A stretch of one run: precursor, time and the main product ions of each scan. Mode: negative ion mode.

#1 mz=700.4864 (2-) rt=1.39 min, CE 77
strong (>30%): 253.217 255.233 281.248
medium (5-30%): 152.996 254.221 267.233 282.251
weak (<5%): 253.183 281.218 281.289 391.222 417.241

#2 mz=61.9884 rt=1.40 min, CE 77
strong (>30%): 61.988
medium (5-30%): 45.994

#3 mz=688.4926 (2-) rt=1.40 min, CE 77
strong (>30%): 253.217 255.233
medium (5-30%): 281.249
weak (<5%): 196.038 227.202 452.278 688.493

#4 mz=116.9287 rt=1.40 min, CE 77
strong (>30%): 99.926 116.929
weak (<5%): 73.030 90.010

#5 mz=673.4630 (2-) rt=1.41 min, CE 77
strong (>30%): 253.217 255.233
medium (5-30%): 152.996 227.202 254.221 256.237 281.248 391.225
weak (<5%): 153.010 253.252 255.267 282.250 828.123 1016.222

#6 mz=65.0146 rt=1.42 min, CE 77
strong (>30%): 65.015
medium (5-30%): 64.007

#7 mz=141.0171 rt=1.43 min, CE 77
strong (>30%): 59.014
weak (<5%): 99.021 100.128

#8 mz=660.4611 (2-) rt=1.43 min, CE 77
strong (>30%): 227.201 253.217
medium (5-30%): 140.012 225.186 255.233
weak (<5%): 152.996 196.038 199.170 281.248 424.250 660.464

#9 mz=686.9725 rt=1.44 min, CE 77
strong (>30%): 253.217
medium (5-30%): 78.959 152.996 254.221 255.233 281.249
weak (<5%): 140.012

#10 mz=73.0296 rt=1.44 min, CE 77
strong (>30%): 73.030
weak (<5%): 65.060

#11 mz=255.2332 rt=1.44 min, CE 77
strong (>30%): 255.233
weak (<5%): 154.946

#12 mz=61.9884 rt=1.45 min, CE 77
strong (>30%): 61.988
medium (5-30%): 45.994

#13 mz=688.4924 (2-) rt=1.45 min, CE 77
strong (>30%): 253.217 255.233
medium (5-30%): 281.249
weak (<5%): 196.038 227.202 452.278 688.492

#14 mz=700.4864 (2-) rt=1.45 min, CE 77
strong (>30%): 253.217 255.233 281.248
medium (5-30%): 152.996 254.222 267.233 282.251
weak (<5%): 256.236 281.208 281.289 391.227 417.240

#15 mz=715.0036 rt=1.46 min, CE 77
strong (>30%): 253.217 281.249
medium (5-30%): 78.959 140.012 254.221 255.233 282.252
weak (<5%): 152.996 196.038 279.234

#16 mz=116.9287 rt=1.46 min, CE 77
strong (>30%): 99.926 116.929
weak (<5%): 73.030 90.010

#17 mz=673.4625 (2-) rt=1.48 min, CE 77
strong (>30%): 253.217 255.233
medium (5-30%): 152.996 227.202 254.221 256.236 281.248
weak (<5%): 180.067 293.329 318.788 391.225

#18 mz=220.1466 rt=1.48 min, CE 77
strong (>30%): 220.147
medium (5-30%): 205.123
weak (<5%): 146.971 148.054

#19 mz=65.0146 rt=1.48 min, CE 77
strong (>30%): 65.015
weak (<5%): 64.007

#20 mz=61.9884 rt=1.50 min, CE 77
strong (>30%): 61.988
medium (5-30%): 45.994

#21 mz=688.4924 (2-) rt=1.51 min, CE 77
strong (>30%): 253.217 255.233
medium (5-30%): 281.249
weak (<5%): 196.038 227.202 452.278 688.491

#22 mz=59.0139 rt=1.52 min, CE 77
strong (>30%): 59.014

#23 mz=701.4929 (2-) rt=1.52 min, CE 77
strong (>30%): 253.218 255.233 281.248
medium (5-30%): 152.996 254.221 256.237 267.233 282.252
weak (<5%): 255.268 268.237 281.289 283.260 391.224 418.242

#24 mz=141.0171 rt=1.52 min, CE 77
strong (>30%): 59.014
weak (<5%): 138.029 141.021

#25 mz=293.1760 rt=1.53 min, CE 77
strong (>30%): 220.147 221.155 236.106
medium (5-30%): 71.014 192.116 293.178
weak (<5%): 96.960 193.160 218.095 274.881

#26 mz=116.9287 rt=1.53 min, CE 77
strong (>30%): 99.926 116.929
weak (<5%): 73.030 90.010

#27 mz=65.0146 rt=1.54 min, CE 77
strong (>30%): 65.015
weak (<5%): 64.007

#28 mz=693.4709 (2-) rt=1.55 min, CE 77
strong (>30%): 227.202 255.233
medium (5-30%): 152.996 693.471
weak (<5%): 171.007 253.217 254.221 483.273

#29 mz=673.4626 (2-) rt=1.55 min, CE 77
strong (>30%): 253.217 255.233
medium (5-30%): 152.996 227.202 254.220 256.236 281.249 391.226
weak (<5%): 150.844 185.520 282.253 283.265 320.836 556.126

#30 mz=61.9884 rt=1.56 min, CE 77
strong (>30%): 61.988
medium (5-30%): 45.994

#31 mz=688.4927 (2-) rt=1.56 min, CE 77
strong (>30%): 253.217 255.233
medium (5-30%): 281.249
weak (<5%): 196.038 227.202 452.278 688.492

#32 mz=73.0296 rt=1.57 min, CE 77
strong (>30%): 73.030
weak (<5%): 44.998

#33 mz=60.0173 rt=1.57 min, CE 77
strong (>30%): 60.017
weak (<5%): 59.985

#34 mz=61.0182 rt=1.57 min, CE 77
strong (>30%): 61.018
weak (<5%): 54.922

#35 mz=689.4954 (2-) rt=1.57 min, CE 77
strong (>30%): 253.217 254.221 255.233
medium (5-30%): 225.186 256.236
weak (<5%): 152.996 196.038 227.201 281.248 282.252 452.279 453.283 689.501

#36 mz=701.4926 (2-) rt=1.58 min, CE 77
strong (>30%): 253.218 255.233 281.249
medium (5-30%): 152.996 254.221 256.235 267.233 268.236 282.252 283.261
weak (<5%): 255.267 281.208 391.226 417.238

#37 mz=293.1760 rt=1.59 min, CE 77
strong (>30%): 220.147 221.155 236.106
medium (5-30%): 71.014 192.116 293.178
weak (<5%): 96.960 193.160 194.973

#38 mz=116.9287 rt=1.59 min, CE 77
strong (>30%): 99.926 116.928
medium (5-30%): 90.010
weak (<5%): 73.030

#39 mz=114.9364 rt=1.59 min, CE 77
strong (>30%): 114.937
medium (5-30%): 115.077
weak (<5%): 114.915 114.971

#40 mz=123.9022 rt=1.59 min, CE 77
strong (>30%): 123.902
weak (<5%): 41.015 82.030 82.041

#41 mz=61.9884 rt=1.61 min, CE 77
strong (>30%): 61.988
medium (5-30%): 45.994

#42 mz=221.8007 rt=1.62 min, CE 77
strong (>30%): 123.902
medium (5-30%): 221.801

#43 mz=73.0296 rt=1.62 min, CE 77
strong (>30%): 73.030
weak (<5%): 44.948

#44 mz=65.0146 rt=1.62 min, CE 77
strong (>30%): 65.015
medium (5-30%): 64.007

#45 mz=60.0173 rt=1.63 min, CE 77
strong (>30%): 60.017
weak (<5%): 59.986

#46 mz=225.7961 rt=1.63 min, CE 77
strong (>30%): 125.900
medium (5-30%): 123.902 127.898 225.796

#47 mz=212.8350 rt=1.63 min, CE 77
strong (>30%): 114.936 123.902
medium (5-30%): 212.835

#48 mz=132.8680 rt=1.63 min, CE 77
strong (>30%): 132.868
weak (<5%): 48.119 64.769 65.015 100.444 106.041

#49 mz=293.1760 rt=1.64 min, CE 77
strong (>30%): 220.147 221.155 236.106
medium (5-30%): 71.014 192.115
weak (<5%): 96.961 193.160 218.095 293.179

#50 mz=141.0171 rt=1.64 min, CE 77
strong (>30%): 59.014

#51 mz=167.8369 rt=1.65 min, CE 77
strong (>30%): 132.868
medium (5-30%): 167.837
weak (<5%): 57.026 58.140 105.171

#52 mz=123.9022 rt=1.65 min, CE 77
strong (>30%): 123.902
weak (<5%): 41.015 52.915 82.041 92.115

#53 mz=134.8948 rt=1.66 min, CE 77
strong (>30%): 134.895
medium (5-30%): 99.926
weak (<5%): 86.214

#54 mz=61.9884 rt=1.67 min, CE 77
strong (>30%): 61.988
medium (5-30%): 45.994

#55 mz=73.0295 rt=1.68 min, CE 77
strong (>30%): 73.030

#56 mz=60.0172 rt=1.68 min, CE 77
strong (>30%): 60.017

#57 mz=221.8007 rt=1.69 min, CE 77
strong (>30%): 123.902
medium (5-30%): 221.801
weak (<5%): 63.742 82.629 123.348 201.457

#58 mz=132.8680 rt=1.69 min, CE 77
strong (>30%): 132.868
weak (<5%): 44.987 65.015 81.008

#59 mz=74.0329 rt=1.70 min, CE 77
strong (>30%): 74.033
medium (5-30%): 41.077

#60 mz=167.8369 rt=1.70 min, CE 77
strong (>30%): 132.868
medium (5-30%): 167.836
weak (<5%): 65.959 66.010

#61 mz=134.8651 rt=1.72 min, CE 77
strong (>30%): 134.866
weak (<5%): 75.944 99.926

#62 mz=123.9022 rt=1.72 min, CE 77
strong (>30%): 123.902
weak (<5%): 41.015 50.396 51.029 84.410 95.353

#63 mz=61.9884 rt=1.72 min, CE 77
strong (>30%): 61.988
medium (5-30%): 45.994

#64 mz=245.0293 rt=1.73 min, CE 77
strong (>30%): 111.020
medium (5-30%): 61.432 62.478 63.178 65.056 80.239 80.839 94.490 129.256 130.350

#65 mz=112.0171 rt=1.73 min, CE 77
strong (>30%): 41.999 43.002
medium (5-30%): 42.996

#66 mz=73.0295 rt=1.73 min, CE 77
strong (>30%): 73.030

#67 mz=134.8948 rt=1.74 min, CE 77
strong (>30%): 134.895
medium (5-30%): 99.926
weak (<5%): 71.936

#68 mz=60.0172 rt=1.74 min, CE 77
strong (>30%): 60.017

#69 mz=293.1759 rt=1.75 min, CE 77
strong (>30%): 220.147 221.155 236.106
medium (5-30%): 71.014 192.115
weak (<5%): 96.960 148.053 193.160 218.094 220.174 236.075 274.879 293.179

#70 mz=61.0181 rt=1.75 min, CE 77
strong (>30%): 61.018

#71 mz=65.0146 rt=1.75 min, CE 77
strong (>30%): 65.015
weak (<5%): 64.007

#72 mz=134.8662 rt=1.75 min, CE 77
strong (>30%): 134.866
weak (<5%): 52.899 80.112 99.926

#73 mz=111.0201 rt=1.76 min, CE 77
strong (>30%): 41.999 111.020

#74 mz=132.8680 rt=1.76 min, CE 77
strong (>30%): 132.868
weak (<5%): 76.059 106.906

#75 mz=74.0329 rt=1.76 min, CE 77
strong (>30%): 74.033

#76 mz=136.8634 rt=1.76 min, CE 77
strong (>30%): 136.863
weak (<5%): 108.048

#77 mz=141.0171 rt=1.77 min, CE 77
strong (>30%): 59.014

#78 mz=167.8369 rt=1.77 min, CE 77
strong (>30%): 132.868
medium (5-30%): 167.837
weak (<5%): 46.786 70.226 155.164

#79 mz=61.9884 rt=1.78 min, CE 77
strong (>30%): 61.988
medium (5-30%): 45.994

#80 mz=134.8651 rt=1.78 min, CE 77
strong (>30%): 134.866
weak (<5%): 90.164 99.926

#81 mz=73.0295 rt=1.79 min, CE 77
strong (>30%): 73.030

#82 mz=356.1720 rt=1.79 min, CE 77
strong (>30%): 68.056 129.078 169.025 268.307

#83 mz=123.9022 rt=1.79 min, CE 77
strong (>30%): 123.902
medium (5-30%): 41.015 81.947 96.046

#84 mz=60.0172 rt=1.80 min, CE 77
strong (>30%): 60.017

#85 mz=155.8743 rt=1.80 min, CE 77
strong (>30%): 57.976 155.874
weak (<5%): 48.828 61.291 63.469 114.018 118.275

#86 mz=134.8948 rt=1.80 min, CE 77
strong (>30%): 134.895
medium (5-30%): 99.926
weak (<5%): 67.037 72.971 101.973

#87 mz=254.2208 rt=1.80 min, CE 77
strong (>30%): 254.222
medium (5-30%): 50.343 68.478 83.310 146.462

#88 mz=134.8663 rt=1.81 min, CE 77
strong (>30%): 134.866
weak (<5%): 99.926

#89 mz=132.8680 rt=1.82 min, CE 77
strong (>30%): 132.868
weak (<5%): 49.926

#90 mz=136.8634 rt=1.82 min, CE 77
strong (>30%): 136.863
weak (<5%): 42.032 45.068 48.044 59.014 59.926 79.957 89.114 99.926 130.110

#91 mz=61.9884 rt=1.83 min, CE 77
strong (>30%): 61.988
medium (5-30%): 45.994

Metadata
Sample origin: Escherichia coli
Mass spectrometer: Thermo Orbitrap Exploris 240
Strain: clinical isolate
Dose: 4x MIC
Time: 0 h
Material: bacterial cell pellet
Data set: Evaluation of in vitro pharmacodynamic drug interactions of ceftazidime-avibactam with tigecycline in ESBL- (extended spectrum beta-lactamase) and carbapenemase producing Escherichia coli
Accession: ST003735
